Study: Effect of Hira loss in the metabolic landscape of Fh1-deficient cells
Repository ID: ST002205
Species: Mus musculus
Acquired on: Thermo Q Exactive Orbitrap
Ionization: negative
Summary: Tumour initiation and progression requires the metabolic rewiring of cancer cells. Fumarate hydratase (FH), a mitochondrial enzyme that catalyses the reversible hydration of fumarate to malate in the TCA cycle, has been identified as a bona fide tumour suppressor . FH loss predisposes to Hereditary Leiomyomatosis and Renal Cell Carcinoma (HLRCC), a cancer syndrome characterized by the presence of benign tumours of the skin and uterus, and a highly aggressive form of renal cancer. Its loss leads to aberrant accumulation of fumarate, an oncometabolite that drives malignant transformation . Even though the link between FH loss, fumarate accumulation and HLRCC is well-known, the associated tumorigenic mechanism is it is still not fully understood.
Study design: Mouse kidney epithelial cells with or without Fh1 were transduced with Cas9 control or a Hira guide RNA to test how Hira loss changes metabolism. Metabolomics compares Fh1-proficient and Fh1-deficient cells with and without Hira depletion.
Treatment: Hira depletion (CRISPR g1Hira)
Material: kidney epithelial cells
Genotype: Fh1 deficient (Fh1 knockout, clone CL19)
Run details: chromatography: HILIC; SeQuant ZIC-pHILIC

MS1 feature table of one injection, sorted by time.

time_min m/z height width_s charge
2.55 584.359 4.9e5 4 -
2.55 582.343 4.5e5 6 -
2.55 239.093 4.2e5 18 -
2.55 210.077 4.1e5 7 -
2.55 252.136 3.6e5 5 -
2.55 480.311 2.9e5 5 -
2.55 464.316 2.2e5 6 -
2.55 248.582 2.1e5 4 -
2.55 270.099 1.7e5 18 -
2.55 462.301 1.7e5 5 -
2.55 96.009 1.4e5 105 -
2.55 424.210 1.3e5 18 -
2.55 247.138 1.2e5 20 -
2.55 500.280 1.1e5 5 -
2.55 167.054 1.1e5 26 -
2.55 132.930 8.5e4 14 -
2.55 135.945 8.5e4 16 -
2.55 79.956 8.1e4 14 -
2.55 80.012 7.9e4 22 -
2.57 599.322 8.8e5 3 -
2.57 436.284 8.5e5 6 1
2.57 254.104 7.7e5 5 -
2.57 556.327 7.5e5 6 -
2.57 621.306 6.9e5 5 -
2.57 157.087 6.9e5 5 -
2.57 597.306 6.7e5 3 -
2.57 224.093 6.4e5 6 -
2.57 236.093 5.5e5 3 -
2.57 143.072 5.2e5 6 -
2.57 131.071 5.1e5 7 -
2.57 260.130 5.0e5 5 -
2.57 205.051 4.3e5 5 -
2.57 127.077 3.7e5 19 -
2.57 113.061 3.5e5 7 -
2.57 111.045 3.4e5 5 -
2.57 193.051 3.0e5 7 -
2.57 192.067 2.7e5 5 -
2.57 158.083 2.6e5 6 -
2.57 155.072 2.5e5 6 -
2.57 317.125 2.5e5 5 -
2.57 385.151 2.0e5 6 -
2.57 197.082 2.0e5 12 -
2.57 255.088 1.9e5 12 -
2.57 130.931 1.9e5 11 -
2.57 181.070 1.8e5 9 -
2.57 173.082 1.7e5 6 -
2.57 223.109 1.7e5 5 -
2.57 211.098 1.7e5 9 -
2.57 181.087 1.7e5 7 -
2.57 100.041 1.6e5 35 -
2.57 132.868 1.6e5 11 -
2.57 258.114 1.6e5 7 -
2.57 196.062 1.4e5 8 -
2.57 186.077 8.6e4 32 -
2.59 140.072 1.0e6 21 -
2.59 211.062 8.8e5 5 -
2.59 134.047 8.4e5 5 -
2.59 226.109 8.2e5 5 -
2.59 123.902 7.7e5 9 -
2.59 173.046 7.5e5 71 -
2.59 181.062 7.1e5 3 -
2.59 156.067 6.4e5 8 -
2.59 153.072 6.0e5 7 -
2.59 243.088 5.6e5 5 -
2.59 185.046 5.3e5 23 -
2.59 170.082 5.0e5 5 -
2.59 187.109 5.0e5 3 -
2.59 201.077 3.6e5 10 -
2.59 187.061 3.6e5 73 -
2.59 123.057 3.3e5 6 -
2.59 117.056 3.2e5 6 -
2.59 185.155 3.1e5 141 -
2.59 240.088 2.9e5 6 -
2.59 99.057 2.9e5 6 -
2.59 127.040 2.8e5 8 -
2.59 344.151 2.8e5 5 -
2.59 237.078 2.8e5 8 -
2.59 173.118 2.7e5 5 -
2.59 215.093 2.5e5 6 -
2.59 164.036 2.5e5 6 -
2.59 154.051 2.4e5 5 -
2.59 196.098 1.4e5 6 -
2.59 122.033 1.3e5 79 -
2.59 187.098 1.3e5 6 -
2.59 200.093 1.2e5 7 -
2.59 245.104 1.2e5 5 -
2.59 125.036 1.2e5 9 -
2.59 141.056 1.1e5 13 -
2.59 170.046 1.1e5 37 -
2.59 166.017 1.0e5 5 -
2.59 147.067 1.0e5 8 -
2.59 180.034 9.1e4 15 -
2.59 312.146 7.8e4 18 -
2.61 85.029 7.5e5 13 -
2.61 137.036 7.0e5 6 -
2.61 194.050 5.6e5 5 -
2.61 217.120 3.9e5 7 -
2.61 167.852 1.6e5 52 -
2.61 99.045 1.1e5 63 -
2.61 217.072 1.0e5 9 -
2.61 221.094 8.9e4 14 -
2.63 357.049 5.2e5 5 -
2.63 352.157 4.1e5 3 -
2.63 192.034 2.8e5 7 -
2.63 136.041 2.1e5 7 -
2.63 191.083 1.4e5 3 -
2.63 219.088 1.3e5 7 -
2.63 258.146 1.2e5 11 -
2.65 345.127 4.0e5 4 -
2.65 105.936 2.4e5 55 -
2.65 145.014 1.3e5 12 -
2.65 138.056 1.0e5 9 -
2.65 379.155 9.2e4 5 -
2.65 350.018 8.4e4 6 -
2.67 150.056 5.1e5 6 -
2.67 426.287 3.9e5 13 1
2.67 162.023 1.6e5 7 -
2.67 201.088 1.5e5 6 -
2.67 103.040 1.5e5 11 -
2.67 338.173 8.1e4 5 -
2.69 297.110 1.3e5 5 -
2.71 166.062 8.0e4 18 -
2.71 219.187 7.7e4 13 -
2.71 127.051 7.6e4 17 -
2.72 87.009 9.1e5 16 -
2.72 206.047 2.7e5 132 -
2.72 377.143 2.6e5 86 -
2.72 173.958 1.0e5 13 -
2.74 204.067 2.4e5 8 -
2.74 118.051 2.3e5 21 -
2.74 154.948 1.7e5 14 -
2.74 125.900 1.4e5 26 -
2.74 107.934 9.7e4 56 -
2.74 290.064 8.7e4 5 -
2.76 172.958 9.8e5 16 -
2.76 255.089 1.5e5 11 -
2.76 250.037 1.3e5 50 -
2.76 232.925 1.3e5 11 -
2.76 110.072 1.0e5 31 -
2.78 219.164 8.2e4 16 -
2.80 160.062 5.6e5 11 -
2.80 252.088 1.7e5 11 -
2.80 186.041 8.6e4 9 -
2.82 128.942 1.5e5 7 -
2.82 244.131 9.5e4 15 -
2.84 103.999 8.6e5 20 -
2.88 392.070 8.0e5 12 1
2.88 179.035 6.7e5 8 1
2.88 111.020 5.6e5 7 -
2.88 457.221 1.2e5 7 -
2.88 358.119 1.1e5 12 -
2.88 456.237 1.1e5 10 -
2.88 321.081 1.1e5 8 -
2.88 219.102 1.1e5 9 -
2.88 128.030 8.6e4 8 -
2.88 254.081 8.0e4 7 -
2.88 356.103 7.5e4 12 -
2.90 103.999 9.1e5 5 -
2.90 347.147 7.5e5 10 1
2.90 129.039 7.4e5 13 -
2.90 298.030 4.2e5 9 1
2.90 322.078 3.5e5 12 -
2.90 88.040 2.7e5 16 -
2.90 400.055 2.3e5 9 -
2.90 200.003 2.2e5 8 -
2.90 132.013 2.0e5 7 -
2.90 429.192 1.7e5 9 -
2.90 146.083 1.6e5 9 -
2.90 125.900 1.4e5 33 -
2.90 318.029 1.2e5 9 -
2.90 102.038 7.4e4 31 -
2.92 73.029 4.4e5 27 -
2.92 107.050 1.7e5 13 -
2.92 251.068 8.2e4 7 -
2.92 166.045 7.5e4 41 -
2.94 277.018 1.9e5 5 -
2.94 167.054 8.9e4 16 -
2.96 185.013 1.3e5 8 -
2.98 130.051 9.4e5 9 -
2.98 155.002 2.5e5 9 -
2.98 175.061 1.5e5 14 -
2.98 355.099 1.3e5 40 -
3.00 103.999 9.6e5 20 -
3.00 180.034 1.7e5 14 -
3.00 144.030 1.5e5 10 -
3.02 146.046 3.6e5 8 -
3.02 129.020 2.3e5 21 -
3.02 166.062 8.3e4 20 -
3.02 199.134 7.9e4 34 -
3.04 180.042 2.4e5 8 -
3.04 79.956 9.4e4 17 -
3.04 411.091 7.8e4 30 -
3.06 138.020 8.6e5 8 -
3.06 196.073 1.6e5 10 -
3.06 203.104 1.4e5 14 -
3.07 219.187 8.5e4 13 -
3.09 80.965 2.9e5 16 -
3.09 144.067 1.8e5 14 -
3.11 146.046 7.5e5 6 -
3.11 264.743 1.3e5 74 -
